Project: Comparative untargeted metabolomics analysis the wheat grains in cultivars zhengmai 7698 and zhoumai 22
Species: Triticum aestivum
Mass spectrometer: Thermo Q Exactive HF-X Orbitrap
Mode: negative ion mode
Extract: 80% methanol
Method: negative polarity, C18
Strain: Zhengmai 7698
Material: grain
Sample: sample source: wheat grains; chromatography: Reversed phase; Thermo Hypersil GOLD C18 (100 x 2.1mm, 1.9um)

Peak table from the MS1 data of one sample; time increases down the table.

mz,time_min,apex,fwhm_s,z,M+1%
431.353,11.06,1.2e6,11,1,32
1097.585,11.06,1.0e6,8,1,66
661.506,11.06,1.0e6,10,1,47
393.301,11.07,2.8e6,5,1,30
295.264,11.07,1.2e6,5,-,-
489.359,11.08,2.8e6,7,1,36
1173.761,11.08,2.8e6,6,1,81
1001.608,11.08,1.3e6,7,1,61
819.530,11.09,2.0e6,5,1,47
826.527,11.10,1.4e6,6,1,45
955.601,11.11,1.7e6,7,1,52
225.025,11.11,1.7e6,7,-,-
239.059,11.12,5.7e6,7,-,-
224.027,11.12,2.0e6,30,-,-
248.954,11.12,1.2e6,8,-,-
693.451,11.15,2.8e6,16,1,48
925.506,11.15,1.9e6,14,1,51
937.590,11.16,5.0e6,5,1,53
1051.583,11.16,2.1e6,6,1,59
451.341,11.16,1.7e6,7,1,38
447.384,11.16,1.0e6,5,1,34
429.374,11.17,2.6e6,7,1,31
395.278,11.18,2.6e6,5,1,24
367.358,11.19,4.6e6,8,1,26
281.285,11.19,1.1e6,5,-,-
693.495,11.20,1.8e6,5,1,40
709.482,11.21,1.2e6,45,-,-
451.325,11.21,1.2e6,14,-,-
435.346,11.21,1.0e6,8,-,-
777.553,11.22,3.0e6,9,1,56
419.317,11.23,3.5e6,5,1,26
437.364,11.24,4.6e6,8,1,31
758.498,11.24,1.6e6,12,-,-
813.530,11.24,1.4e6,6,1,50
891.546,11.24,1.2e6,9,1,62
555.214,11.25,6.1e6,5,1,29
623.202,11.25,4.2e6,5,1,31
1061.825,11.25,3.7e6,4,1,72
691.189,11.25,3.6e6,5,1,29
759.177,11.25,3.1e6,5,1,28
827.165,11.25,2.5e6,5,1,28
895.151,11.25,1.4e6,5,1,33
963.139,11.25,1.1e6,5,1,33
487.227,11.26,5.9e6,5,1,26
419.239,11.26,4.8e6,5,1,26
589.518,11.26,1.6e6,4,1,41
413.222,11.26,1.3e6,5,1,27
329.270,11.26,1.0e6,5,-,-
112.987,11.28,1.4e6,4,-,-
397.245,11.28,1.2e6,6,1,34
684.643,11.28,1.1e6,20,-,-
417.338,11.30,7.0e6,5,1,31
397.332,11.33,1.2e6,6,1,27
577.427,11.34,3.7e6,14,1,40
938.536,11.34,3.4e6,10,1,46
498.916,11.34,2.5e6,15,1,23
1006.523,11.34,2.0e6,11,-,-
634.891,11.34,1.7e6,16,1,33
339.327,11.35,4.1e6,7,1,26
566.903,11.35,2.4e6,15,1,24
353.306,11.35,2.3e6,5,1,29
728.642,11.35,2.1e6,20,-,-
297.047,11.35,1.7e6,20,-,-
1074.511,11.35,1.4e6,9,-,-
212.999,11.35,1.3e6,81,-,-
702.879,11.35,1.2e6,13,1,29
430.928,11.36,2.8e6,15,1,25
563.552,11.36,1.2e6,10,1,46
362.941,11.37,8.0e6,17,1,20
870.549,11.37,6.7e6,11,1,48
854.831,11.37,1.4e6,9,-,-
473.400,11.37,1.4e6,7,1,34
754.504,11.37,1.2e6,10,1,53
1007.527,11.38,1.1e6,9,1,30
294.953,11.40,6.2e6,18,1,16
786.844,11.40,2.5e6,9,-,-
159.978,11.40,2.1e6,27,-,-
226.966,11.41,6.7e6,22,1,12
718.856,11.41,4.2e6,9,-,-
788.590,11.41,2.6e6,8,1,55
312.291,11.41,1.7e6,17,-,-
742.584,11.42,5.9e6,8,1,48
409.369,11.42,3.0e6,7,1,29
650.869,11.43,6.6e6,11,1,13
144.998,11.43,2.3e6,25,-,-
839.553,11.43,2.1e6,7,1,53
377.267,11.44,1.3e6,5,-,-
736.493,11.45,3.0e6,15,1,44
694.636,11.45,1.8e6,28,1,50
447.909,11.45,1.6e6,14,1,37
409.333,11.45,1.5e6,8,1,34
578.516,11.46,7.4e6,7,1,40
624.521,11.46,6.1e6,7,1,36
379.922,11.46,2.2e6,17,-,-
443.353,11.46,1.7e6,5,1,37
848.814,11.46,1.5e6,11,-,-
439.238,11.46,1.1e6,5,-,-
941.621,11.46,4.4e6,9,1,59
628.874,11.46,1.4e6,12,-,-
1055.614,11.46,1.3e6,8,1,62
